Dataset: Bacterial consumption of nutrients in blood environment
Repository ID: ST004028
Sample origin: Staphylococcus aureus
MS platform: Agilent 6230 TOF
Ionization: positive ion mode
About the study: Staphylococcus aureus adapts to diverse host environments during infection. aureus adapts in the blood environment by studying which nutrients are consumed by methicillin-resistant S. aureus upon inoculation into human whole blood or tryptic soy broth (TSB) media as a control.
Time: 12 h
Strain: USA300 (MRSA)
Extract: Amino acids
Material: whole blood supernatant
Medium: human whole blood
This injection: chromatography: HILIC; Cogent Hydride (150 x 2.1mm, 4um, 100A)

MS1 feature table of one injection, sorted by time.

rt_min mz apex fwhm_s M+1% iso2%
1.41 616.491 9.0e3 4 - -
1.41 418.261 8.2e3 5 - -
1.42 149.120 3.4e4 33 - -
1.42 314.176 1.6e4 19 - -
1.42 536.311 1.5e4 6 - -
1.42 284.308 1.2e4 7 - -
1.42 159.151 1.1e4 6 - -
1.42 556.283 9.3e3 14 - -
1.42 228.266 7.7e3 6 - -
1.44 90.061 2.3e4 28 - -
1.44 283.285 2.0e4 35 - -
1.44 181.143 1.9e4 15 - -
1.44 515.423 1.6e4 7 - -
1.44 538.540 1.5e4 14 - -
1.44 448.262 1.5e4 5 - -
1.44 91.075 1.3e4 32 - -
1.44 540.334 1.2e4 7 - -
1.44 385.351 1.1e4 26 - -
1.46 269.104 3.6e4 26 - -
1.46 144.121 2.6e4 26 - -
1.46 317.143 1.7e4 8 - -
1.46 694.720 1.6e4 10 - -
1.46 280.265 1.2e4 25 - -
1.46 518.350 1.1e4 10 - -
1.46 259.187 1.1e4 9 - -
1.46 476.335 1.1e4 4 - -
1.46 336.324 1.1e4 11 - -
1.46 86.064 1.1e4 6 - -
1.46 421.355 7.7e3 8 - -
1.47 216.196 2.1e4 29 - -
1.47 513.501 1.8e4 15 - -
1.47 355.282 1.6e4 7 - -
1.47 342.336 1.1e4 9 - -
1.47 256.176 1.1e4 6 - -
1.47 395.358 7.6e3 6 - -
1.49 487.362 2.7e4 25 - -
1.49 531.391 2.3e4 19 - -
1.49 596.275 1.9e4 24 - -
1.49 196.097 1.5e4 6 - -
1.49 76.046 1.5e4 22 - -
1.49 444.339 1.4e4 19 - -
1.49 385.295 1.3e4 21 - -
1.49 570.458 1.3e4 4 - -
1.49 881.360 1.2e4 33 - -
1.49 159.154 1.1e4 18 - -
1.49 466.331 1.1e4 8 - -
1.49 501.376 1.0e4 24 - -
1.49 590.451 9.2e3 10 - -
1.51 823.220 3.5e4 21 - -
1.51 825.217 3.0e4 22 - -
1.51 584.267 2.5e4 6 - -
1.51 575.415 2.1e4 16 - -
1.51 473.348 1.5e4 20 - -
1.51 561.400 1.4e4 7 - -
1.51 270.318 1.4e4 11 - -
1.51 879.283 1.4e4 20 57 95
1.51 598.276 1.3e4 17 - -
1.51 596.378 1.2e4 28 - -
1.51 445.085 1.2e4 8 - -
1.51 400.132 1.1e4 22 - -
1.51 469.116 9.9e3 25 - -
1.51 673.321 9.4e3 18 - -
1.52 429.372 3.5e4 5 - -
1.52 298.347 2.1e4 10 - -
1.52 344.330 2.1e4 5 - -
1.52 486.114 2.0e4 10 - -
1.52 339.210 1.9e4 17 - -
1.52 430.384 1.8e4 5 - -
1.52 286.152 1.7e4 9 - -
1.52 369.427 1.7e4 9 - -
1.52 454.387 1.6e4 5 - -
1.52 619.438 1.6e4 13 - -
1.52 304.301 1.6e4 12 - -
1.52 390.253 1.5e4 4 - -
1.52 406.216 1.3e4 8 - -
1.52 296.142 1.3e4 4 - -
1.52 388.262 1.0e4 4 - -
1.52 460.323 9.6e3 19 - -
1.52 204.088 9.3e3 11 - -
1.52 571.484 9.0e3 8 - -
1.52 342.332 8.8e3 6 - -
1.52 222.132 8.5e3 5 - -
1.52 430.318 8.3e3 10 - -
1.54 176.092 3.5e4 11 - -
1.54 651.148 3.2e4 4 - -
1.54 490.321 2.5e4 13 - -
1.54 342.210 2.5e4 4 - -
1.54 215.172 2.4e4 9 - -
1.54 230.250 2.4e4 7 - -
1.54 452.377 2.3e4 7 - -
1.54 300.294 2.2e4 6 - -
1.54 314.308 2.1e4 18 - -
1.54 457.256 1.8e4 4 - -
1.54 176.134 1.8e4 10 - -
1.54 319.166 1.7e4 8 - -
1.54 144.172 1.6e4 29 - -
1.54 446.334 1.4e4 5 - -
1.54 228.269 1.4e4 5 - -
1.54 235.207 1.3e4 10 - -
1.54 273.261 1.2e4 9 - -
